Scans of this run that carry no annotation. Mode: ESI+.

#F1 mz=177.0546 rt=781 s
peak_mz,I
149.0233,100
120.0807,30
58.9938,6
75.0082,6

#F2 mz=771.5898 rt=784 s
peak_mz,I
360.2373,100
149.0447,48
328.2658,13
361.2396,11
286.2189,7
167.0552,5
75.0260,4

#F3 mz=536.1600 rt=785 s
peak_mz,I
281.0507,100
149.0447,58
299.0613,47
73.0468,17
221.0838,15
344.9762,11
282.0526,11
223.0630,9
326.9640,8
341.0161,7
167.0550,6
359.0276,4
225.0432,4
300.0612,4

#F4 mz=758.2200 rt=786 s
peak_mz,I
281.0506,100
149.0447,77
73.0467,55
221.0841,52
299.0611,49
341.0167,32
225.0426,25
359.0275,20
344.9751,13
285.0092,13
355.0684,12
282.0515,11
239.0944,11
167.0553,9

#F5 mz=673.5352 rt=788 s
peak_mz,I
75.0260,100
117.0729,33
286.2192,20
328.2654,10
304.2299,10
93.0365,8
89.0416,4

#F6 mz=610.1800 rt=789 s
peak_mz,I
73.0467,100
221.0840,96
355.0688,83
285.0091,67
281.0506,44
149.0447,44
268.9778,33
299.0610,23
239.0945,17
266.9984,12
356.0695,10
400.9841,8
222.0849,7
344.9755,6

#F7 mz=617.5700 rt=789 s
peak_mz,I
359.0655,100
360.0657,72
289.0047,68
361.0620,56
358.0672,42
357.0689,36
288.0067,34
223.0805,25
287.0107,24
290.0053,23
246.9274,21
303.0560,20
258.9922,19
407.7669,18

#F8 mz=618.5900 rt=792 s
peak_mz,I
471.3527,100
536.6355,92
289.2427,85
203.0171,82
336.3486,82
202.0990,76

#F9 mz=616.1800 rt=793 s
peak_mz,I
358.0677,100
359.0653,89
357.0670,75
287.0068,57
360.0656,53
288.0071,49
223.0815,43
289.0044,34
283.0486,27
284.0487,24
224.0822,24
356.0695,23
286.0107,22
149.0446,22

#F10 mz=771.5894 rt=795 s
peak_mz,I
360.2373,100
149.0447,49
361.2393,16
328.2656,15
286.2196,9
167.0554,5
75.0260,5

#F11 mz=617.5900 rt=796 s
peak_mz,I
359.0656,100
358.0686,75
360.0669,68
289.0051,60
223.0818,49
288.0088,27
357.0653,27
287.0074,26
361.0607,23
290.0060,19
303.0580,18
286.0140,16
419.0316,16
298.0067,14

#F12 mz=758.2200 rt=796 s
peak_mz,I
281.0508,100
149.0448,81
73.0467,58
221.0842,55
299.0614,51
341.0170,36
225.0428,23
359.0275,21
239.0948,14
282.0516,13
344.9757,13
355.0683,12
285.0091,12
167.0554,10

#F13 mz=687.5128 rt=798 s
peak_mz,I
75.0261,100
117.0730,33
286.2193,11
328.2659,10
226.1810,9
304.2312,6
93.0368,5
183.1746,5

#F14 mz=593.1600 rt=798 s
peak_mz,I
73.0467,100
285.0091,60
221.0840,33
268.9777,28
355.0688,28
281.0507,19
149.0446,17
299.0598,11
91.0572,8
239.0941,8
286.0099,5
356.0688,4
266.9971,4

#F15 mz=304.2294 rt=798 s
peak_mz,I
286.2193,100
304.2299,42
75.0259,14
287.2213,12
242.2299,6
69.0698,3

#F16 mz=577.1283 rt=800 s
peak_mz,I
73.0467,100
221.0843,65
285.0092,52
355.0692,30
281.0518,30
149.0450,27
268.9778,23
299.0616,21
239.0959,9
429.3877,6
339.4185,6
91.0572,6
118.0672,5
74.8844,5

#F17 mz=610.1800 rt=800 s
peak_mz,I
73.0468,100
221.0843,94
355.0692,84
285.0095,69
281.0509,47
149.0449,43
268.9782,34
299.0612,21
239.0949,16
356.0696,12
266.9990,11
400.9844,8
222.0849,7
344.9757,7

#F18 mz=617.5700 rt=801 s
peak_mz,I
359.0669,100
360.0673,71
287.0067,61
361.0621,51
358.0672,30
289.0044,26
224.0834,24
357.0675,23
287.0383,18
223.0805,17
471.0521,16

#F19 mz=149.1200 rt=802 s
peak_mz,I
73.0647,100
59.0494,61
57.9756,4
90.9653,4

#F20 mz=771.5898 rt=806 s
peak_mz,I
360.2375,100
149.0447,46
328.2654,14
361.2396,13
286.2190,9
167.0553,7
75.0260,4

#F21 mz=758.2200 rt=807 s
peak_mz,I
281.0508,100
149.0449,79
73.0468,59
221.0844,56
299.0614,54
341.0172,37
225.0429,22
359.0280,21
282.0513,15
344.9757,15
355.0696,14
285.0088,12
239.0945,11
167.0555,11

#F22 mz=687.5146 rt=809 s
peak_mz,I
75.0260,100
117.0727,36
286.2181,13
328.2661,8
226.1806,8
304.2307,7
93.0365,3

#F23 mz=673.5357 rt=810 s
peak_mz,I
75.0260,100
117.0729,32
286.2193,19
304.2301,9
328.2660,9
93.0365,7
89.0416,4

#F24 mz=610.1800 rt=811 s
peak_mz,I
73.0468,100
221.0843,97
355.0692,89
285.0096,77
281.0509,50
149.0448,44
268.9783,35
299.0609,23
239.0950,17
356.0697,12
91.0574,10
400.9859,8
344.9761,8
222.0851,7

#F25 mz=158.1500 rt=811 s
peak_mz,I
158.1537,100
102.0912,20
106.1276,5
124.1233,4

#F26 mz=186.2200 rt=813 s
peak_mz,I
167.0997,100
69.0447,49
168.1016,38
143.0630,37
186.2211,27
75.0259,25
169.0794,12
145.0593,6
169.0958,6
144.0651,5
57.0700,4
102.0437,3

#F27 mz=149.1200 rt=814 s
peak_mz,I
73.0647,100
59.0493,45
121.0284,4

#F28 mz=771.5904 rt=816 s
peak_mz,I
360.2374,100
149.0448,45
361.2390,13
328.2660,12
286.2190,8
167.0552,6
75.0259,4

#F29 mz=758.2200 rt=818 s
peak_mz,I
281.0510,100
149.0449,73
221.0843,51
299.0616,50
73.0468,49
341.0174,32
225.0429,24
359.0279,20
282.0511,13
344.9755,12
355.0691,12
167.0554,11
239.0954,11
285.0092,10

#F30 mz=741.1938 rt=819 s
peak_mz,I
281.0502,100
73.0467,76
149.0444,69
299.0610,53
221.0838,32
341.0171,12
344.9745,12
359.0269,12
225.0438,9
75.0258,8
453.9127,6
260.2043,6

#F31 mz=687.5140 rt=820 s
peak_mz,I
75.0260,100
117.0728,36
286.2188,10
226.1795,10
328.2640,8
93.0365,6
304.2308,6
183.1748,4
89.0414,4

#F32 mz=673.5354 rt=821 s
peak_mz,I
75.0260,100
117.0729,33
286.2192,19
328.2658,10
304.2299,9
93.0365,7
89.0417,3

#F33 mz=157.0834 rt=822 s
peak_mz,I
157.0835,100
102.0910,7
73.0651,2
70.8618,2
61.2265,1

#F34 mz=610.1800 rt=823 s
peak_mz,I
73.0468,100
221.0843,89
355.0690,86
285.0093,63
281.0509,47
149.0448,46
268.9781,37
299.0613,23
239.0950,19
356.0679,13
91.0574,9
344.9757,8
400.9866,7
266.9983,4

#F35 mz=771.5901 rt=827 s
peak_mz,I
360.2372,100
149.0446,46
361.2392,13
328.2653,13
286.2192,7
167.0552,7
75.0260,5

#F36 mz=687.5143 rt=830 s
peak_mz,I
75.0260,100
117.0728,37
286.2200,14
226.1799,8
328.2658,7
93.0362,7
300.2014,4

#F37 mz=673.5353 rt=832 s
peak_mz,I
75.0261,100
117.0730,35
286.2195,20
328.2665,10
304.2301,8
93.0367,6
89.0416,3

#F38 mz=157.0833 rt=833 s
peak_mz,I
157.0833,100
102.0911,5
75.0260,2
59.0604,1

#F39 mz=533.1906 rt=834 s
peak_mz,I
221.0844,100
149.0447,48
225.0429,43
73.0468,31
75.0260,28
281.0491,24
239.0947,19
299.0615,13
209.0115,8
227.0212,8
323.0175,5
222.0858,4
117.0727,4
102.0371,4

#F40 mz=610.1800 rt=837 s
peak_mz,I
73.0466,100
355.0685,90
221.0838,89
285.0089,78
281.0505,46
268.9775,39
149.0446,35
299.0611,23
239.0943,22
91.0572,12
356.0708,11
344.9757,9
286.0090,6
222.0856,5

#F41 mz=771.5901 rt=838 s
peak_mz,I
360.2374,100
149.0447,50
328.2655,14
361.2396,12
286.2193,8
167.0553,6
75.0260,5

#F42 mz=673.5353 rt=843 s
peak_mz,I
75.0260,100
117.0728,33
286.2191,19
304.2297,9
328.2654,8
93.0365,6
89.0415,4

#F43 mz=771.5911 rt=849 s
peak_mz,I
360.2377,100
149.0448,48
328.2667,17
361.2398,13
286.2184,10
167.0551,7
75.0260,5

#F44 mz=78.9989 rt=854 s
peak_mz,I
63.9978,100
61.0107,27
68.6143,5

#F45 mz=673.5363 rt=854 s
peak_mz,I
75.0260,100
117.0728,36
286.2191,20
304.2303,10
328.2652,8
93.0365,8
89.0414,5

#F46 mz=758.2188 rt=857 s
peak_mz,I
281.0503,100
149.0447,91
73.0467,61
221.0841,59
299.0611,49
341.0183,47
225.0433,14
359.0260,10
239.0941,10
355.0683,8
590.6196,7
209.0120,7
254.0350,7
197.2133,6

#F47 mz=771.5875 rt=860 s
peak_mz,I
360.2377,100
149.0448,56
328.2678,16
361.2408,13
286.2195,6
75.0258,6
167.0557,5
151.0235,4
316.0354,4
250.2495,3
129.0381,3

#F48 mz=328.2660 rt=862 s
peak_mz,I
75.0260,100
246.8619,33
218.8669,17
286.2190,15
117.0728,14
264.8727,13
236.8775,11
208.8831,10
245.8645,9
190.8720,9
93.0363,8
98.9842,8
304.2298,7
89.0415,6

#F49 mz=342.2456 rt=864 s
peak_mz,I
75.0260,100
301.1400,38
250.9639,23
105.0333,9
279.0544,9
163.0754,9
249.8851,9
232.9524,6
89.0415,5
95.0854,5
244.9479,5
93.0361,4
104.1079,4
62.0344,4

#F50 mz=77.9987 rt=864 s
peak_mz,I
63.9978,100
61.0108,53
62.0185,7
67.1214,5
61.8675,4
66.6047,4
64.8482,3
67.3737,3

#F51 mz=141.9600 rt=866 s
peak_mz,I
70.0126,100
61.0075,84
79.0178,40
56.9650,10
77.0203,5

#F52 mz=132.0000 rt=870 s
peak_mz,I
115.9639,100
113.9636,70
117.9594,49
88.0041,47
78.9988,40
72.9371,26
89.0018,25
75.0260,21
79.9966,20
114.9656,14
98.9612,9
95.0120,8
127.9792,6
129.9797,5

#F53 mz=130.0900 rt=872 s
peak_mz,I
113.9635,100
77.9987,12
127.9792,12
87.0039,7
84.0807,5
111.9682,5
68.9935,5
72.9371,5
130.0861,3

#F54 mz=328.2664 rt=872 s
peak_mz,I
75.0260,100
246.8620,52
218.8672,29
264.8723,24
236.8775,17
98.9841,16
208.8826,15
190.8722,15
117.0729,14
286.2193,13
93.0366,7
304.2299,7
89.0415,5
172.8620,4

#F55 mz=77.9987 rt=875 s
peak_mz,I
63.9978,100
61.0108,36
62.0184,3

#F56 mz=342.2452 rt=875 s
peak_mz,I
75.0261,100
250.9639,49
163.0753,24
301.1414,24
117.0730,16
105.0337,9
232.9532,8
135.0440,6
249.8876,5
300.1976,4
235.0659,4
260.9473,4
246.0567,4
256.2077,4

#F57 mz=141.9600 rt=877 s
peak_mz,I
70.0125,100
61.0075,90
79.0177,31
56.9649,10
86.0253,6
102.0128,6

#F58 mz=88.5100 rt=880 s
peak_mz,I
61.0284,100
72.0443,44
70.0649,30

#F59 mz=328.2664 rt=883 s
peak_mz,I
75.0260,100
246.8619,67
218.8671,33
264.8728,28
98.9840,25
236.8778,22
208.8828,21
190.8723,18
286.2195,15
117.0728,15
93.0364,8
304.2299,6
89.0415,6
172.8621,4

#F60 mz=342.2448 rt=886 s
peak_mz,I
75.0260,100
250.9632,33
301.1411,24
163.0745,24
117.0731,13
105.0332,9
232.9541,7
226.1800,6
93.0366,6
301.0590,5
279.0532,5
261.0435,5
135.0441,5
256.2089,4

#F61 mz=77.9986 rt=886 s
peak_mz,I
63.9978,100
61.0107,34
62.0184,3
62.9898,3

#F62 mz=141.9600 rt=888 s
peak_mz,I
70.0125,100
61.0074,78
79.0177,39
56.9649,7
113.9636,5
77.0200,4
102.0126,3

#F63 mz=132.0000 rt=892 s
peak_mz,I
113.9636,100
115.9639,92
88.0041,46
117.9594,43
72.9371,38
78.9989,36
75.0260,22
89.0018,21
114.9660,20
79.9965,15
127.9794,9
73.0647,9
98.9613,9
87.0041,8

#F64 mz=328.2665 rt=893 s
peak_mz,I
75.0260,100
246.8619,57
98.9841,27
218.8672,24
264.8723,23
236.8773,16
208.8830,15
117.0729,15
286.2192,14
190.8723,14
93.0365,10
304.2295,8
89.0415,4
76.0255,3

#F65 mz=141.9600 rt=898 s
peak_mz,I
70.0125,100
61.0074,87
79.0176,37
113.9636,15
102.0129,9
56.9650,8
97.9686,5
120.0235,3
60.0445,3

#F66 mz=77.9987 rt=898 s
peak_mz,I
63.9978,100
61.0108,32
62.0187,4

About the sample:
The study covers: Bacteria, Fungi
Instrument: Q Exactive Plus
Sample: material: wood shavings extract; extract: 50% methanol soak; method: reverse phase LC-MS/MS, Q Exactive Plus
Title: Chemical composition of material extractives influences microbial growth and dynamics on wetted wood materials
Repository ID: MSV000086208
